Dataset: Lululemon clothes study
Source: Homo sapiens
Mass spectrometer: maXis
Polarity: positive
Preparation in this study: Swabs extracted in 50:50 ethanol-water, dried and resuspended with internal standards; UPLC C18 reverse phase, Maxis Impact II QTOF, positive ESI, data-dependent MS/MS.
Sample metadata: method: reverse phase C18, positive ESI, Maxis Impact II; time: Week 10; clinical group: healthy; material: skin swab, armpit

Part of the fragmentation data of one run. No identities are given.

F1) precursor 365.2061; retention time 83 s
```text
144.078;8
145.165;11
146.068;11
159.093;25
167.074;10
170.064;10
183.100;7
184.099;8
188.043;16
188.070;100
189.070;15
189.107;12
190.080;9
205.098;71
206.099;14
239.084;8
247.293;7
252.136;7
253.139;8
255.088;9
321.145;10
348.145;8
```

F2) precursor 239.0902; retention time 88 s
```text
109.067;11
162.076;21
163.059;12
163.077;18
206.156;6
218.046;24
220.133;14
223.051;16
239.091;100
```

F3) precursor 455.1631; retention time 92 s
```text
123.047;19
139.041;23
141.042;22
143.112;26
147.064;25
149.074;24
169.054;22
179.028;21
179.071;32
221.009;21
225.109;24
239.090;23
254.016;20
260.076;19
267.132;21
291.088;36
295.137;20
308.073;19
315.038;20
325.098;100
453.282;24
455.161;20
```

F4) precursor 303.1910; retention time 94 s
```text
115.095;16
116.069;52
116.987;19
133.096;18
151.037;19
172.061;19
182.068;15
183.101;10
189.848;14
197.124;12
228.165;10
229.177;13
230.064;15
240.162;18
256.162;11
267.107;16
275.091;9
285.177;12
286.180;15
287.198;14
288.181;18
303.191;100
```

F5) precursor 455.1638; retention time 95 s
```text
84.034;25
106.048;22
139.041;24
147.060;56
177.035;22
182.054;19
220.127;21
225.101;18
227.137;19
260.104;25
270.071;22
291.086;23
293.135;23
297.134;22
309.071;18
325.097;100
326.099;22
370.177;18
372.130;22
408.969;27
437.149;34
453.141;25
```

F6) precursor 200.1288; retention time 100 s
```text
96.081;23
137.061;22
138.075;10
139.979;19
140.052;20
152.025;22
153.092;15
156.071;23
165.102;23
175.029;27
182.078;22
182.982;16
200.127;100
```

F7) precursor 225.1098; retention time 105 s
```text
81.070;18
88.932;24
109.061;13
110.979;17
115.107;20
123.080;20
125.094;15
139.078;16
159.971;15
163.132;13
165.025;18
166.086;17
172.983;9
206.079;15
207.009;12
209.083;18
209.123;19
209.158;16
210.112;20
225.111;100
```

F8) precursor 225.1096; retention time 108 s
```text
114.092;46
129.059;22
130.052;24
135.080;16
162.069;21
167.140;11
169.074;24
190.087;23
191.076;21
206.153;21
209.152;15
219.044;21
225.110;100
```

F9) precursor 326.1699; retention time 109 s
```text
104.915;17
112.089;23
123.085;17
134.049;20
135.077;20
153.090;14
156.076;14
194.094;14
203.966;14
213.119;20
219.030;21
223.098;17
238.191;21
267.046;17
282.182;17
285.147;15
308.153;15
309.229;21
310.182;20
310.231;17
324.191;17
326.172;100
```

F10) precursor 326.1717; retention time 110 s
```text
109.080;8
112.091;9
114.092;8
122.085;7
131.082;8
138.105;8
156.076;7
156.106;7
176.080;7
181.096;13
182.078;8
194.099;7
195.080;8
213.110;13
247.094;9
247.118;8
285.273;7
286.992;7
290.101;8
310.188;8
324.114;8
326.171;100
```

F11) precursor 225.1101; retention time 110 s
```text
95.051;23
109.065;20
112.053;16
114.093;17
114.956;14
127.082;10
127.116;26
157.088;12
166.132;17
173.130;21
207.103;16
208.079;16
208.122;10
209.077;16
209.097;12
209.164;16
213.067;14
214.114;14
221.032;27
225.111;100
```

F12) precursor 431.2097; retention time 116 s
```text
111.082;21
129.066;22
183.043;16
201.056;38
203.035;18
219.061;17
221.041;15
221.085;16
227.030;12
239.135;19
240.123;16
241.128;13
257.150;100
258.156;35
268.097;18
269.067;14
275.162;73
276.126;15
276.165;22
329.113;19
373.107;14
375.202;15
```

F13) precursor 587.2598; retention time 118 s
```text
139.038;26
139.062;20
221.044;25
260.098;22
266.197;15
275.167;23
291.079;15
293.152;21
311.077;18
311.119;19
311.160;35
312.196;17
313.075;17
313.118;100
313.194;26
314.117;45
314.165;17
315.113;30
315.143;31
316.084;17
373.098;28
587.264;21
```

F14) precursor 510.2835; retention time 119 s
```text
111.080;11
122.030;7
128.107;5
129.064;7
130.050;15
147.075;10
173.058;5
211.144;8
236.102;5
236.132;15
237.119;5
239.139;9
240.123;6
257.123;10
257.151;100
258.153;15
265.155;6
275.160;96
276.165;13
279.106;5
297.140;10
298.152;5
```

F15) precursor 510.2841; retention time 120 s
```text
101.072;8
111.081;21
112.088;4
122.028;11
123.021;4
128.108;9
129.067;10
130.051;8
147.078;12
236.132;18
237.134;6
239.191;4
240.122;7
240.148;4
241.127;4
257.150;77
258.154;13
275.161;100
276.164;19
277.170;6
280.122;5
297.142;4
```

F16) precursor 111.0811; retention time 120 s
```text
111.048;20
111.082;100
```

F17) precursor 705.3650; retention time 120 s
```text
111.081;19
129.066;20
147.077;8
183.044;18
240.125;9
254.095;8
257.119;10
257.152;66
258.150;16
275.116;10
275.161;96
276.164;16
310.110;18
312.086;8
329.119;14
373.104;16
415.112;21
501.189;38
502.192;12
587.260;100
588.263;26
589.271;20
```

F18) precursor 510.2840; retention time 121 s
```text
101.072;9
111.083;19
122.030;12
147.045;10
147.074;17
151.049;10
162.022;21
167.069;10
169.061;11
189.053;10
231.001;11
257.152;72
262.113;9
275.160;100
275.309;11
276.163;19
281.126;12
290.284;10
297.142;22
313.085;10
313.121;10
339.113;10
```

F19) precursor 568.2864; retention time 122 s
```text
201.123;4
211.147;4
217.091;4
240.121;5
241.104;5
257.154;8
262.114;7
269.034;5
269.090;5
269.135;5
275.161;11
279.137;8
287.063;6
291.089;5
293.099;10
294.112;10
295.118;7
297.143;100
298.146;8
299.146;5
348.046;4
373.106;5
```

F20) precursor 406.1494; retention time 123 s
```text
110.057;22
113.053;27
115.082;22
120.102;26
139.037;25
140.076;25
141.037;25
151.038;23
156.078;30
165.051;26
193.055;24
195.074;32
201.035;34
225.077;25
237.122;23
265.164;23
274.078;24
295.122;27
303.088;100
370.181;33
388.228;25
403.729;22
```

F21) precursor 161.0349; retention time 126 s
```text
97.068;48
103.055;29
107.026;55
114.932;24
116.020;42
118.051;39
118.094;14
143.072;100
144.006;45
144.073;39
144.142;35
145.086;50
149.042;71
161.034;71
```

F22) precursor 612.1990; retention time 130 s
```text
129.063;32
158.080;26
179.052;39
199.066;54
231.041;25
241.135;31
259.062;28
270.104;29
293.153;46
299.147;53
309.146;47
337.103;29
355.081;38
381.108;26
396.036;25
410.097;26
484.125;30
521.159;29
539.165;26
594.194;64
595.191;52
612.200;100
```

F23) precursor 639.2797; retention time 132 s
```text
97.103;4
116.015;2
139.050;3
162.025;18
163.028;4
167.058;3
179.050;93
179.097;2
180.050;11
181.047;9
185.084;3
276.126;2
279.116;2
293.154;100
293.207;3
294.012;2
294.156;18
295.152;9
296.155;3
467.949;3
510.211;2
603.888;3
```

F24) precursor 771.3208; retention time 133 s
```text
162.022;11
179.050;59
180.051;5
181.047;3
293.154;100
294.158;18
295.153;4
```

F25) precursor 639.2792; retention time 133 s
```text
162.023;11
179.022;9
179.049;59
180.050;11
209.080;5
293.153;100
294.159;27
295.143;5
303.155;5
309.029;5
310.098;5
315.143;5
321.157;5
341.093;5
365.120;5
368.130;6
375.117;5
408.111;5
433.137;5
613.113;7
616.307;6
621.430;6
```

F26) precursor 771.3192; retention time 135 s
```text
160.058;6
162.022;15
167.070;10
179.050;61
275.088;9
293.153;100
294.158;19
294.189;18
295.044;8
295.149;14
311.129;8
347.132;7
397.147;17
398.160;9
408.147;7
498.163;6
532.296;7
550.492;7
568.106;11
603.475;10
723.466;9
769.545;7
```

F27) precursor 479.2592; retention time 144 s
```text
137.021;11
141.048;12
177.056;18
218.058;12
229.143;10
232.139;12
233.082;12
235.093;16
246.080;12
251.125;100
253.135;16
263.064;11
267.118;17
273.129;11
279.142;11
285.197;11
287.137;12
295.124;11
297.137;12
307.099;12
344.207;13
385.169;13
```

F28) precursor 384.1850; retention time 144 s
```text
117.053;12
129.102;11
133.101;12
141.058;11
179.142;12
185.141;11
197.105;12
199.148;30
201.124;12
204.031;11
213.110;11
220.121;12
251.154;12
251.179;16
254.149;12
268.204;19
286.215;24
293.124;12
340.192;12
368.194;16
381.718;11
384.184;100
```

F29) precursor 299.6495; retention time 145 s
```text
99.046;41
114.093;57
122.063;53
155.087;41
162.023;100
162.102;63
163.029;47
172.105;41
178.142;43
188.068;40
193.135;43
202.130;59
215.074;45
216.130;41
222.167;49
239.135;47
240.115;48
262.193;44
281.156;48
282.126;80
283.131;44
291.133;47
```

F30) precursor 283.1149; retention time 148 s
```text
97.118;8
102.950;10
108.071;10
114.092;23
115.078;11
116.069;9
139.062;10
139.081;11
171.118;9
172.062;9
195.078;9
198.071;11
208.108;13
223.096;9
231.104;9
247.150;9
265.145;12
266.148;14
267.124;10
267.162;13
281.135;18
283.117;100
```

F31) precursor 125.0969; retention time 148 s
```text
81.072;16
91.061;24
107.088;36
108.092;21
108.955;21
125.099;100
```

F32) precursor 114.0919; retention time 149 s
```text
87.047;6
114.092;100
```

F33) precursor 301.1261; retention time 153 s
```text
102.094;52
123.118;38
123.148;23
125.951;22
136.084;24
143.111;37
159.064;42
166.975;25
167.112;23
173.093;26
185.079;24
193.132;63
197.094;23
202.108;38
206.125;23
213.029;22
216.123;32
217.080;22
225.113;24
247.134;22
286.099;23
301.127;100
```

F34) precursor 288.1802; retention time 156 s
```text
99.078;21
113.044;23
125.045;25
128.070;42
132.028;19
147.079;18
153.095;22
154.136;21
174.075;76
174.103;23
175.079;29
183.044;18
184.064;19
242.179;72
243.136;20
247.111;21
253.143;20
254.142;18
271.167;71
273.136;18
286.132;23
288.178;100
```

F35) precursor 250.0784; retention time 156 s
```text
126.103;59
157.067;45
177.032;37
179.115;51
185.097;63
185.141;53
189.088;41
191.103;49
193.085;35
203.127;39
213.109;65
215.130;100
217.144;35
228.065;67
231.043;37
231.083;47
231.183;37
232.080;55
233.121;51
233.155;33
238.113;55
250.077;61
```

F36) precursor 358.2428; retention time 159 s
```text
89.062;17
103.075;37
111.094;17
133.085;22
137.057;14
147.069;18
147.101;42
160.100;16
161.104;14
163.078;31
165.084;14
177.113;35
181.080;19
185.014;18
185.106;14
229.121;14
230.119;14
311.182;17
340.218;15
341.219;100
342.224;23
343.104;14
```

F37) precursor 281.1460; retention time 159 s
```text
103.075;37
110.068;33
120.080;89
121.032;39
121.087;33
127.109;46
137.099;38
139.051;43
141.089;33
144.011;39
146.086;38
174.114;37
177.048;37
189.086;37
221.098;38
226.091;70
240.088;41
258.075;42
263.129;42
265.146;49
265.985;35
281.144;100
```

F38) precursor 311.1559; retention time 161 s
```text
100.048;24
132.986;34
151.047;43
162.023;22
183.063;22
189.055;24
197.071;24
211.072;31
225.097;24
226.103;33
234.087;31
245.034;23
249.188;29
267.146;24
293.130;35
293.210;25
294.128;22
295.122;24
295.187;25
304.140;25
309.137;23
311.152;100
```

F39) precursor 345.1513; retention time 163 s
```text
128.029;6
146.042;7
170.059;7
173.080;10
182.076;7
211.028;7
211.077;24
213.093;6
213.157;8
214.070;9
223.077;11
225.093;10
236.081;100
237.085;11
239.138;26
239.190;6
255.059;8
273.086;6
285.110;7
291.107;8
309.111;13
345.151;40
```

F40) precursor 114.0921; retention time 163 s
```text
79.939;7
114.092;100
```

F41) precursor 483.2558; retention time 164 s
```text
103.032;13
127.028;11
145.064;12
152.094;13
207.105;14
217.106;15
231.098;12
239.089;38
263.138;13
264.980;11
265.141;63
266.147;15
267.156;100
268.160;22
303.206;12
313.678;11
334.148;13
462.712;11
468.216;11
481.199;15
481.259;25
483.251;16
```

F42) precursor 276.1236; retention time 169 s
```text
111.042;10
111.081;100
111.105;12
112.083;9
125.079;11
155.068;10
157.068;10
160.032;10
161.036;11
169.062;15
178.043;10
184.113;10
202.109;21
203.035;15
211.058;13
216.066;10
217.100;11
238.093;10
243.158;17
260.195;9
269.123;13
270.122;16
```

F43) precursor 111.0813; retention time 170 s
```text
110.108;8
111.010;13
111.050;18
111.082;100
```

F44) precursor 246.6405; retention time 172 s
```text
76.041;22
85.032;31
87.083;27
116.018;27
122.026;24
125.052;28
125.081;22
130.097;21
133.101;26
139.074;21
144.016;29
149.100;22
153.065;25
153.095;25
162.023;46
172.110;21
177.097;24
185.087;34
195.130;26
211.132;100
238.123;24
245.131;29
```

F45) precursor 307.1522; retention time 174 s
```text
85.034;15
97.065;19
115.110;14
123.045;18
127.040;18
129.131;14
139.054;18
142.048;17
143.090;14
162.027;34
163.056;18
163.102;18
181.049;24
217.003;17
245.022;18
287.094;19
288.144;19
289.153;18
290.141;20
305.131;17
305.216;30
307.155;100
```

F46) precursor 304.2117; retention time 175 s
```text
85.023;8
99.083;10
105.111;9
113.091;8
144.106;11
160.092;9
162.023;35
170.161;9
187.112;9
189.094;9
191.148;10
223.077;10
227.167;9
250.186;10
252.140;9
256.152;9
258.195;8
268.166;10
285.189;10
290.141;47
302.200;12
304.213;100
```

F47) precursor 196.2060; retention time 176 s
```text
80.023;12
98.060;8
114.124;8
126.083;8
137.096;12
139.073;11
141.022;8
151.044;9
152.103;9
152.811;9
153.926;3
161.058;6
161.099;6
167.109;7
168.104;11
177.053;7
177.093;8
177.995;9
178.080;9
179.070;12
196.206;100
```

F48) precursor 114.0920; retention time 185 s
```text
96.081;9
114.092;100
```

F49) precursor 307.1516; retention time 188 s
```text
97.069;6
116.018;7
120.999;6
135.103;6
151.042;8
165.092;6
169.061;7
183.063;7
184.108;7
195.084;7
211.089;6
219.141;8
223.124;6
233.155;6
245.063;6
252.134;6
261.133;6
269.191;6
289.142;8
292.103;7
305.131;10
307.153;100
```

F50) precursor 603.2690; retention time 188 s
```text
144.099;68
154.062;66
167.072;90
173.070;70
183.071;66
184.112;76
209.083;66
248.096;62
265.145;72
301.103;66
302.195;100
307.153;78
321.139;66
323.171;76
375.173;76
385.158;72
415.171;84
417.152;62
431.105;76
487.219;70
520.123;64
601.314;72
```

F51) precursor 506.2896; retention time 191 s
```text
144.103;15
149.107;10
163.076;15
167.146;10
177.091;9
181.034;13
185.158;9
227.101;10
237.106;9
239.134;9
269.175;19
274.084;9
291.118;18
293.146;14
308.122;9
319.146;9
328.247;11
332.173;9
332.210;9
488.652;10
504.267;12
506.290;100
```

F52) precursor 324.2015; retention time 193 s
```text
76.042;53
101.058;62
107.086;55
111.083;59
113.060;95
114.063;71
117.019;52
122.085;53
130.049;55
139.054;55
147.078;53
165.089;53
179.048;59
196.099;60
200.098;59
205.124;53
211.129;57
265.163;55
281.121;55
305.162;100
307.168;62
322.159;62
```

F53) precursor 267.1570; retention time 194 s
```text
76.042;27
95.086;20
121.057;25
125.018;22
127.039;21
150.093;18
151.156;18
161.058;23
161.088;20
166.075;23
167.109;32
173.111;25
175.153;19
181.112;23
205.087;19
215.182;20
217.977;20
248.129;22
249.150;19
249.188;19
258.079;27
267.156;100
```

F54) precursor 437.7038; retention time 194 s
```text
104.109;12
105.025;11
107.051;30
139.050;62
140.056;14
177.098;14
189.126;12
206.084;11
221.079;13
223.097;25
223.126;11
225.121;12
239.091;18
259.131;11
303.084;13
307.088;12
353.247;12
377.143;17
403.167;11
435.191;100
436.189;54
437.706;32
```

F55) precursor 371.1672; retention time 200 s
```text
99.045;6
100.076;5
107.053;5
113.058;9
123.120;5
130.054;5
135.115;6
157.100;5
175.111;7
179.033;5
195.083;6
198.124;6
200.127;7
211.095;5
217.121;6
218.014;5
235.157;6
245.059;5
279.115;7
369.139;5
369.208;8
371.167;100
```

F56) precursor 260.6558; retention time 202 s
```text
76.041;36
85.028;28
97.063;19
116.021;31
126.094;20
139.070;18
144.011;42
162.000;31
162.023;100
174.082;19
187.179;21
199.159;18
201.152;44
203.126;18
209.142;37
217.077;18
225.148;27
227.162;24
243.159;28
244.153;28
252.141;28
259.156;24
```

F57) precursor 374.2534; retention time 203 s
```text
103.038;13
125.058;13
144.106;13
146.083;13
147.098;15
160.064;16
161.132;16
167.069;13
171.140;28
173.062;14
173.104;15
181.051;14
183.063;15
184.055;13
186.118;13
233.107;14
243.080;14
258.193;14
284.145;14
291.123;14
356.256;31
374.255;100
```

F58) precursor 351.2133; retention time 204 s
```text
87.049;8
97.122;9
103.077;18
141.034;8
154.092;10
162.066;10
184.074;9
191.070;9
191.132;9
193.149;8
217.150;8
277.184;8
307.190;9
315.196;9
331.165;8
333.133;9
333.209;9
335.146;9
337.225;13
349.150;15
349.205;10
351.213;100
```

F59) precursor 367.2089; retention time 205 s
```text
104.110;13
133.106;12
143.104;14
151.039;13
167.107;14
168.104;14
177.035;16
184.071;21
193.144;13
195.045;13
251.126;43
255.131;17
267.159;16
269.181;14
293.137;21
303.148;12
308.182;13
331.205;13
351.198;28
365.150;21
365.195;42
367.211;100
```

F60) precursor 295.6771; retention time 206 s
```text
76.022;15
85.030;22
93.072;15
99.081;48
116.019;35
130.049;23
144.010;15
144.031;19
145.050;16
162.022;85
169.046;19
177.037;20
177.133;21
179.049;100
180.054;27
207.158;23
211.076;36
237.089;15
255.159;38
276.239;15
279.139;38
295.676;28
```

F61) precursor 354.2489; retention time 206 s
```text
96.050;16
103.076;58
104.111;15
112.079;14
129.092;28
147.104;27
147.127;18
151.118;16
167.104;16
173.121;15
175.140;15
184.080;15
191.124;17
193.121;24
209.066;15
209.120;17
223.089;21
334.166;23
337.201;27
352.187;15
352.218;32
354.250;100
```

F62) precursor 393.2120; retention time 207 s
```text
155.071;65
163.028;21
167.073;41
171.114;23
173.081;62
175.030;29
181.096;21
217.108;32
244.063;23
257.158;30
257.193;23
261.133;43
262.140;27
305.101;30
305.159;40
339.207;25
349.179;30
359.221;24
372.199;26
374.200;27
391.220;26
393.215;100
```

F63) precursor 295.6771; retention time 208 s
```text
76.025;40
83.084;34
85.019;35
85.025;31
91.097;35
99.083;39
116.013;32
133.050;44
144.011;44
162.023;100
163.114;33
179.024;32
179.052;84
187.099;33
189.126;39
211.070;31
216.097;38
233.085;33
251.090;33
261.133;36
278.154;35
279.138;49
```
